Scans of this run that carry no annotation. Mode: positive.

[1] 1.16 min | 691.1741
m/z = 81.0334 136.0616 346.0901
abundance = 20 100 22

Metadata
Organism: Mus musculus
Acquired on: Q Exactive
Dataset: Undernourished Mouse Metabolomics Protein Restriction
